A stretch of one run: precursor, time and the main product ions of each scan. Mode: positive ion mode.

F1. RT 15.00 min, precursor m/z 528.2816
strong (>30%): 279.124
medium (5-30%): 280.125 261.112 233.151 243.105 215.143 187.145 177.091
weak (<5%): 133.106 125.061 95.083 137.059 234.157 262.111 147.117 151.073 159.076 107.083

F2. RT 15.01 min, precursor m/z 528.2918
strong (>30%): 279.122
medium (5-30%): 280.123 233.153 261.110 215.141 215.108 243.101 151.072
weak (<5%): 95.084 177.087 173.134 216.143 135.129 197.098 135.107 133.100 121.100 137.060

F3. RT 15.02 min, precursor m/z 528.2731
strong (>30%): 279.122
medium (5-30%): 280.123 233.154 261.113 243.102 215.147
weak (<5%): 133.101 177.094 215.108 151.074 173.097 135.112 109.104 173.134 187.106 191.104 234.158 281.124

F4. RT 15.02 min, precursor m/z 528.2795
strong (>30%): 279.121
medium (5-30%): 261.109 280.125 243.103 215.145 233.153 177.091 187.152 234.151
weak (<5%): 215.104 95.083 151.080 137.059 281.118 105.070 279.221 145.109 173.110

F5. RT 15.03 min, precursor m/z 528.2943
strong (>30%): 279.122
medium (5-30%): 233.152 280.127 215.142 261.110 243.104
weak (<5%): 177.094 215.113 135.115 133.102 137.062 189.167 191.105 163.075 151.074 111.043 234.164 173.101

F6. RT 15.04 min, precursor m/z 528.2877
strong (>30%): 279.122
medium (5-30%): 280.128 261.113 215.145 243.094 233.159
weak (<5%): 151.079 177.091 107.089 81.070 137.061 135.120 187.147 189.166 262.113 163.072 281.127 215.109

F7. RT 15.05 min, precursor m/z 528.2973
strong (>30%): 279.122
medium (5-30%): 280.127 233.152 215.141 261.111 243.103 177.089
weak (<5%): 109.101 159.075 105.068 234.159 244.104 262.128 125.070 133.104 159.109 165.085 81.067

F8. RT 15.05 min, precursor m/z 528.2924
strong (>30%): 279.122
medium (5-30%): 280.126 261.113 233.151 243.104 215.144 133.098 215.104 151.077
weak (<5%): 262.112 187.145 216.144 177.096 81.069 189.155 163.068 234.163 244.107

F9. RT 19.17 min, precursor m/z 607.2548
strong (>30%): 607.251
weak (<5%): 401.045

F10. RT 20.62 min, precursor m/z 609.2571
strong (>30%): 591.248 457.961 591.181

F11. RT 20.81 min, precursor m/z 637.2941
strong (>30%): 581.235
medium (5-30%): 582.243 583.235 582.335 393.082 525.169

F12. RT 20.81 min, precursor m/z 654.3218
strong (>30%): 637.304 638.301
medium (5-30%): 581.241 639.309 582.231 638.405 582.320 639.392
weak (<5%): 217.125

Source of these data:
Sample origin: Eremophila compacta
Mass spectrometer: micrOTOF-Q II
Study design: Leaf extracts of 291 species and subspecies of the plant tribe Myoporeae, mainly Eremophila, were profiled by untargeted LC-MS/MS to build a molecular network of chemical diversity. Samples are grouped by phylogenetic clade, leaf traits, pollination, distribution and traditional use. Pooled QC samples are included.
Phylogenetic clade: h10
Setting: eremean
Material: leaf extract
Dataset: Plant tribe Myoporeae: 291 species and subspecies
